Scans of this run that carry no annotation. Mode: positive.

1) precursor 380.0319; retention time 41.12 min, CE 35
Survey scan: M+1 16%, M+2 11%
40-100% at m/z 311.8989.

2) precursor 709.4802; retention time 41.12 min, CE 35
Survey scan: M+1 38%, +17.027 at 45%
40-100% at m/z 597.5201.
10-40% at m/z 596.8774.

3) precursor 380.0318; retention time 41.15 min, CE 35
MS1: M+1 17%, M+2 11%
40-100% at m/z 311.9525.

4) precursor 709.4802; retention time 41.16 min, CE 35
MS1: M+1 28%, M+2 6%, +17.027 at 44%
40-100% at m/z 597.3834.

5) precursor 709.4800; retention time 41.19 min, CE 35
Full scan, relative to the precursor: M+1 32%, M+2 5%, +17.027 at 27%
40-100% at m/z 597.4456.
0-10% at m/z 691.3040.

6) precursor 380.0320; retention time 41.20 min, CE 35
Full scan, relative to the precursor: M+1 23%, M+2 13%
40-100% at m/z 311.9102.

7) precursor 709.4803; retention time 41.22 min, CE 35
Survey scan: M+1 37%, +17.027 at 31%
40-100% at m/z 597.4179.

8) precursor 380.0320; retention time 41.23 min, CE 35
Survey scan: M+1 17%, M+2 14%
40-100% at m/z 311.9674.

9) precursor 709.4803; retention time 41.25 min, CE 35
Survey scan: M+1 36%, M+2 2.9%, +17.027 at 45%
40-100% at m/z 597.6319.
10-40% at m/z 597.0125.
0-10% at m/z 691.4149,579.5338.

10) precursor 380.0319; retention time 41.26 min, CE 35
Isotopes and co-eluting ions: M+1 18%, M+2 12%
40-100% at m/z 311.9446.

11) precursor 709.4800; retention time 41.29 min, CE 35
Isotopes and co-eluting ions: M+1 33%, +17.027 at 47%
40-100% at m/z 597.3729.

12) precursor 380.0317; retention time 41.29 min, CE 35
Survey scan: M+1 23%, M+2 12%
40-100% at m/z 311.9534.

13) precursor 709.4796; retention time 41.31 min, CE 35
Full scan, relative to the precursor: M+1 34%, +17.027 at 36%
40-100% at m/z 597.3598.

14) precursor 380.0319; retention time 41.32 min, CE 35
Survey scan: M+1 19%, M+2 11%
40-100% at m/z 311.8992.

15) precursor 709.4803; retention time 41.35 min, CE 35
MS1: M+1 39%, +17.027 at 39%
40-100% at m/z 597.4459.

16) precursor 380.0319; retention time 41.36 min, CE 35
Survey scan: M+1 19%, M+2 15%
40-100% at m/z 311.9581.

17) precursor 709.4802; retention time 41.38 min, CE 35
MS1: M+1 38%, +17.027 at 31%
40-100% at m/z 597.3746.

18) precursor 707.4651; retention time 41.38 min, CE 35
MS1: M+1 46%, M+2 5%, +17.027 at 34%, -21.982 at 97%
40-100% at m/z 595.5383.
0-10% at m/z 689.3243,613.6356.

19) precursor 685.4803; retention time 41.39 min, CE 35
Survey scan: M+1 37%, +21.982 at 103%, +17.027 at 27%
40-100% at m/z 573.5764,587.3840,555.4725,595.7127,473.2410.
10-40% at m/z 464.7851,372.9645,667.3516,343.1483,499.3618,274.2898,653.0380,634.9964,447.1552.

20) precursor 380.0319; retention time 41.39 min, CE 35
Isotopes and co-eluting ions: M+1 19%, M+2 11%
40-100% at m/z 311.9259.

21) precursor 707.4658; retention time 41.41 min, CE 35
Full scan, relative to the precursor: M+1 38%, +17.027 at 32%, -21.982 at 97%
40-100% at m/z 595.5150.
0-10% at m/z 613.5245.

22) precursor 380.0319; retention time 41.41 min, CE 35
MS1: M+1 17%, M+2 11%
40-100% at m/z 311.9576.

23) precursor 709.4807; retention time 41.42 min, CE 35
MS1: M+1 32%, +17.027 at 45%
40-100% at m/z 597.5632.

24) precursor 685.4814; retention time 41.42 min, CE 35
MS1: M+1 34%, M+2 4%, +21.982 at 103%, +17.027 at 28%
40-100% at m/z 573.3318,341.0517,325.7432,587.1994.
10-40% at m/z 653.0759,667.3386,524.0790,406.8893,456.3658,601.3245,554.5314,506.7727,522.9647,587.8515.

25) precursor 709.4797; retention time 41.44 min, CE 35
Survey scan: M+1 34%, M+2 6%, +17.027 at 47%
40-100% at m/z 597.5381.
10-40% at m/z 596.8583.

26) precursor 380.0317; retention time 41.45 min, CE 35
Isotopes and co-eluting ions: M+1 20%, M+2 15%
40-100% at m/z 311.9258.

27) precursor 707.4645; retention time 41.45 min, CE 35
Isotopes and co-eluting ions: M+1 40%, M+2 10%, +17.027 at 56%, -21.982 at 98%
40-100% at m/z 595.5392.
10-40% at m/z 594.8946.
0-10% at m/z 613.4650.

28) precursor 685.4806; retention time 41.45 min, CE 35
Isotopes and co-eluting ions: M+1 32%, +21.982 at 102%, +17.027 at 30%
40-100% at m/z 573.3618,587.4503,317.2785,667.6595.
10-40% at m/z 626.1219,666.5936,658.2727,409.2377,473.4204,641.2646,577.3162,571.3984,297.0154,429.2311.

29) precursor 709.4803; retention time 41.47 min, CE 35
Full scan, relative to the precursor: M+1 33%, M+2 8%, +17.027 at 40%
40-100% at m/z 597.5145.
10-40% at m/z 596.8293.
0-10% at m/z 691.4525.

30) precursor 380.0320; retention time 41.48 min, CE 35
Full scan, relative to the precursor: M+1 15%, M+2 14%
40-100% at m/z 311.9197.

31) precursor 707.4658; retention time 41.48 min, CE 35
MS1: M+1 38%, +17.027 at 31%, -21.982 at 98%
40-100% at m/z 595.5381.
0-10% at m/z 613.3729,521.4185.

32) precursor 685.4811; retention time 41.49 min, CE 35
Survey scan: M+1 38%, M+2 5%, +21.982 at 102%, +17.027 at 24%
40-100% at m/z 573.3813.
10-40% at m/z 667.3544,365.2110,587.5505,406.8770,605.6880,535.2725,420.9919,449.3115,513.0521,441.7128.
0-10% at m/z 627.6204,503.3434,415.0455.

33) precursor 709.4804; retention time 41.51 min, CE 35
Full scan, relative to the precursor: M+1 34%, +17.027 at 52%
40-100% at m/z 597.4290.

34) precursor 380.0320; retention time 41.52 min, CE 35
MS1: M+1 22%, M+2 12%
40-100% at m/z 311.9179.

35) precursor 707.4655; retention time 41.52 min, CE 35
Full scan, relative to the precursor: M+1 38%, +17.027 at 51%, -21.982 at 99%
40-100% at m/z 595.5490.
10-40% at m/z 613.5268.
0-10% at m/z 521.3875.

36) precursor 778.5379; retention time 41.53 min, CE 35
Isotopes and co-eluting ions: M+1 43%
40-100% at m/z 500.3976,760.3724.
10-40% at m/z 666.6254,518.2645,665.3690,640.5081,745.9635,595.4429,539.4144,355.2432,734.6260.
0-10% at m/z 518.8686,423.3049,700.1288.

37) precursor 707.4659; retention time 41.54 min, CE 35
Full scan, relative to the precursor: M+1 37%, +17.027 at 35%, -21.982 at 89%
40-100% at m/z 595.5266.
0-10% at m/z 539.5018,613.5583.

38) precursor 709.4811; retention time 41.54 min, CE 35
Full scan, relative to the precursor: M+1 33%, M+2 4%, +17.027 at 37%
40-100% at m/z 597.5877.
10-40% at m/z 596.9525.

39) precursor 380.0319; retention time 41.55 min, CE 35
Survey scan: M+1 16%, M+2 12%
40-100% at m/z 311.9430.

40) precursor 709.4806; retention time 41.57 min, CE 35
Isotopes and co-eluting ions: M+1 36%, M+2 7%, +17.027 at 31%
40-100% at m/z 597.4127.

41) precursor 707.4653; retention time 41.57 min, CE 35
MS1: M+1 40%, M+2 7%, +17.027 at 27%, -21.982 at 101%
40-100% at m/z 595.5781.
0-10% at m/z 613.3924.

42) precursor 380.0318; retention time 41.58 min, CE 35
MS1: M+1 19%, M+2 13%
40-100% at m/z 311.9350.

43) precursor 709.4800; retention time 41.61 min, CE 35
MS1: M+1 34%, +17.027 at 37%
40-100% at m/z 597.4411.

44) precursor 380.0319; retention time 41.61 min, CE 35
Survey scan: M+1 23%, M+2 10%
40-100% at m/z 311.9258.

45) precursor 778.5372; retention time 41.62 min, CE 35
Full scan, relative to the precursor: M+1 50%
40-100% at m/z 500.3968,518.2508.
10-40% at m/z 666.4003,372.0146,467.2144,637.4599,373.1671.
0-10% at m/z 636.4836,700.5392,741.0849,443.4221,424.3926,502.4420,615.7080.

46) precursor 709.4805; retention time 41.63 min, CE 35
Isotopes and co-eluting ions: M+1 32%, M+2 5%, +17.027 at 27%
40-100% at m/z 597.4071.

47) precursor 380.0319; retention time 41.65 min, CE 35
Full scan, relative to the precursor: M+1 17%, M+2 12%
40-100% at m/z 311.9554.

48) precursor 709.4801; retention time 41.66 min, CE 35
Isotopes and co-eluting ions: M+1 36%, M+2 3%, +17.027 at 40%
40-100% at m/z 597.5735.
10-40% at m/z 596.8929.

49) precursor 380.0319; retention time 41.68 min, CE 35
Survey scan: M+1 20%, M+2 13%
40-100% at m/z 311.9127.

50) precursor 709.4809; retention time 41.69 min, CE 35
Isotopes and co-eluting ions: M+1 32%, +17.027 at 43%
40-100% at m/z 597.3987.

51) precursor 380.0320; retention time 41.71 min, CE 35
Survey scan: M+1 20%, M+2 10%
40-100% at m/z 311.9067.

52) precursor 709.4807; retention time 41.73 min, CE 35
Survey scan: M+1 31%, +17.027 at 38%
40-100% at m/z 597.5092.
10-40% at m/z 596.8928.

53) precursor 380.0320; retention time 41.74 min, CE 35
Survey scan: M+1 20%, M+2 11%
40-100% at m/z 311.9309.

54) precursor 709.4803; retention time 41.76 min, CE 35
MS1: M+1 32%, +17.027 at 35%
40-100% at m/z 597.4835.
10-40% at m/z 596.8469.

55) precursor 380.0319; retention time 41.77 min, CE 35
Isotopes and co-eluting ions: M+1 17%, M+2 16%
40-100% at m/z 311.9434.

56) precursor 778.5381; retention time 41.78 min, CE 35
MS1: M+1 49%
40-100% at m/z 500.2676.
10-40% at m/z 665.3486,518.3737,553.5087,504.9348,710.5847,742.2567.
0-10% at m/z 666.5668,734.5767,444.7059,268.1857,760.2715,612.1653,595.4936.

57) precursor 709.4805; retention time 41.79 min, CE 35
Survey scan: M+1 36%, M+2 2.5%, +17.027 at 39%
40-100% at m/z 597.4492.

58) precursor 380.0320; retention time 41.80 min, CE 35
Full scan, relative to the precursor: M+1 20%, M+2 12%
40-100% at m/z 311.9413.

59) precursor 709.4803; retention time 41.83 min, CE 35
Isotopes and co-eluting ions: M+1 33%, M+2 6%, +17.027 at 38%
40-100% at m/z 597.4332.
0-10% at m/z 596.4617.

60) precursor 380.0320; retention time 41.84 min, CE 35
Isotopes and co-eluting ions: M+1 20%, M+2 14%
40-100% at m/z 311.9501.

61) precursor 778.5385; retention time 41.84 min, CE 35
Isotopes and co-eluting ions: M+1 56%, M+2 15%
40-100% at m/z 500.2768,703.2277.
10-40% at m/z 518.3494,760.6591,760.0578,357.2797,742.4226,381.4667,720.2807,678.4834,665.6341,504.8393.
0-10% at m/z 700.3314,446.8258.

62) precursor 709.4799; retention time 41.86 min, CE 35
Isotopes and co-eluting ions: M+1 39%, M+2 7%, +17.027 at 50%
40-100% at m/z 597.5920.
10-40% at m/z 596.9713.

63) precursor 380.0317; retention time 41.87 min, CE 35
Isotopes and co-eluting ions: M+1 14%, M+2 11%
40-100% at m/z 311.9552.

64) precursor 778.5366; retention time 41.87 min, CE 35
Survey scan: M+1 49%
40-100% at m/z 500.2849,518.3887.
10-40% at m/z 666.4643,615.5322,553.5648,325.0418.
0-10% at m/z 645.3610,616.2175,603.4398,522.4606,490.9443,702.1332,428.9194,282.0774.

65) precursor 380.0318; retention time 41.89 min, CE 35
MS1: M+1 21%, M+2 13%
40-100% at m/z 311.9448.

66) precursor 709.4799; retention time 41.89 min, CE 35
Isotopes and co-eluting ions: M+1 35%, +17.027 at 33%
40-100% at m/z 597.4848.
0-10% at m/z 596.7150,691.4228.

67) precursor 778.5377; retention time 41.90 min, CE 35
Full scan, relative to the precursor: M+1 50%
40-100% at m/z 500.3887.
10-40% at m/z 666.2859,553.3914,518.3192,283.2372,680.7945,622.5771.
0-10% at m/z 595.4161,760.3201,598.6971,428.9678,445.3398,559.5218.

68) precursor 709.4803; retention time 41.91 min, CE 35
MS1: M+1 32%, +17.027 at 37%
40-100% at m/z 597.4208.

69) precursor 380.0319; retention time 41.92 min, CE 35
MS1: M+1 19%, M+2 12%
40-100% at m/z 311.9346.

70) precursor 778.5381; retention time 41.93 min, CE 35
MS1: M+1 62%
40-100% at m/z 500.3768,666.3047,518.3556.
10-40% at m/z 760.4510,745.9323,422.4625,373.0978,680.3307,593.2353,251.2014,496.2325,339.4193,733.0480,417.1304.

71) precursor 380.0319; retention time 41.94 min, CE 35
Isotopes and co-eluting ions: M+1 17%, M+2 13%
40-100% at m/z 311.9557.

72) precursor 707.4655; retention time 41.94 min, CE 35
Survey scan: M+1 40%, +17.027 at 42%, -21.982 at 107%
40-100% at m/z 595.4529.
0-10% at m/z 613.5045.

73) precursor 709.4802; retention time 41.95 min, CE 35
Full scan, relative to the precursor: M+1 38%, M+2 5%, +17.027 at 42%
40-100% at m/z 597.5847.
10-40% at m/z 596.8951.

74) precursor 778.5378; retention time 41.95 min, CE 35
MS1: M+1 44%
40-100% at m/z 500.1502,666.5552,760.5817,518.1524.
10-40% at m/z 750.3351,493.9861,523.8672,665.6832,281.0176,700.3392,349.0786,615.2086.
0-10% at m/z 296.9453,497.3070.

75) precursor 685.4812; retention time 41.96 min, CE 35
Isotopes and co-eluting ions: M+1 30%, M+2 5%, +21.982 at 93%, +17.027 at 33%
40-100% at m/z 573.3192.
10-40% at m/z 587.5365,317.2543,609.0175,667.7139,251.1124,275.1518,575.5534,433.0774,453.4929,630.4951.
0-10% at m/z 429.1185,372.9379,428.1457.

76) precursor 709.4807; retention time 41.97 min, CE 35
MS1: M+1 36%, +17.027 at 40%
40-100% at m/z 597.4263.

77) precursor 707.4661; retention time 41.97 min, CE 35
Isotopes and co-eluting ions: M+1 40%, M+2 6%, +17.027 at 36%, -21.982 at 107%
40-100% at m/z 595.5673.
0-10% at m/z 689.4633,594.9576,613.6527.

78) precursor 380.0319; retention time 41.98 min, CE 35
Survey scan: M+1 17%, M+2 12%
40-100% at m/z 311.9081.

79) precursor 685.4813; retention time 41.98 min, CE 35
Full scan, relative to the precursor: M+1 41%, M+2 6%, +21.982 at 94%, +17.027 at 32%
40-100% at m/z 573.4134,667.5187.
10-40% at m/z 658.4784,429.1490,572.3934,587.4058,583.5363,657.1957,411.2905,625.2078,523.3096,610.4987,356.3547,373.9969.

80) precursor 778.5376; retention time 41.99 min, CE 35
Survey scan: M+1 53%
40-100% at m/z 518.4612,500.2943,549.0900,666.3769.
10-40% at m/z 760.4084,665.6132,520.4246,329.1491,596.9109,350.2100,332.1909,313.2415,618.3100,437.6736.

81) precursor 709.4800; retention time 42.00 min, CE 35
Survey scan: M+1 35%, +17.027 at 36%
40-100% at m/z 597.4094.

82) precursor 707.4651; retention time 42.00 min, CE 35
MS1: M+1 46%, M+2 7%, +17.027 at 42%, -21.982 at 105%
40-100% at m/z 595.4081.
0-10% at m/z 613.5306.

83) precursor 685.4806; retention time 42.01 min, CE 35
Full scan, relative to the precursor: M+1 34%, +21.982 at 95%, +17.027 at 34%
40-100% at m/z 573.2836,667.4412,587.4179,429.0208,642.4921.
10-40% at m/z 317.2119,426.5054,456.6732,365.0779,639.3334,491.3385,335.3814,601.3702,435.2087.

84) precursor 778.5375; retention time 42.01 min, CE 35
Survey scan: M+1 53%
40-100% at m/z 500.2272,518.2256.
10-40% at m/z 760.1387,601.6964,759.3454,666.3326,680.6904.
0-10% at m/z 283.0967,595.3502,483.7698,637.8680,704.5740,446.0180.

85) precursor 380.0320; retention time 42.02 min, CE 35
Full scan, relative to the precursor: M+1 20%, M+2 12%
40-100% at m/z 311.9030.

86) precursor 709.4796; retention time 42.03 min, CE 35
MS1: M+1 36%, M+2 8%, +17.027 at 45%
40-100% at m/z 597.4675.

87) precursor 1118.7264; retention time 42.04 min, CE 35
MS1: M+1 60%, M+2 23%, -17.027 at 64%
40-100% at m/z 1091.7502.
10-40% at m/z 969.3728,524.2588,788.0377,902.9673.

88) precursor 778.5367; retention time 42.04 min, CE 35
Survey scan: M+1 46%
40-100% at m/z 500.3394,518.3925.
10-40% at m/z 742.3793,440.9470,761.6786,666.5543.
0-10% at m/z 679.9788,360.4456,614.5859,520.2106,356.9371,496.2367,606.7101.

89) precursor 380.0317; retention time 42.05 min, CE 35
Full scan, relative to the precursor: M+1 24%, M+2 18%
40-100% at m/z 311.9302.

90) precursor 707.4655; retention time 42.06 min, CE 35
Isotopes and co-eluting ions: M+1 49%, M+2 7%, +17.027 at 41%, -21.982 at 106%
40-100% at m/z 595.5215.
0-10% at m/z 539.6042,689.2613,521.5156.

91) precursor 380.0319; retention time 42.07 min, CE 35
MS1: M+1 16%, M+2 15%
40-100% at m/z 311.8907.

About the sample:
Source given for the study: Brassica oleracea var. capitata
MS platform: LTQ-FT (Thermo Fisher Scientific)
Sample: cultivar: Hatukoi; organism: Brassica oleracea var. capitata; tissue: leaf
Data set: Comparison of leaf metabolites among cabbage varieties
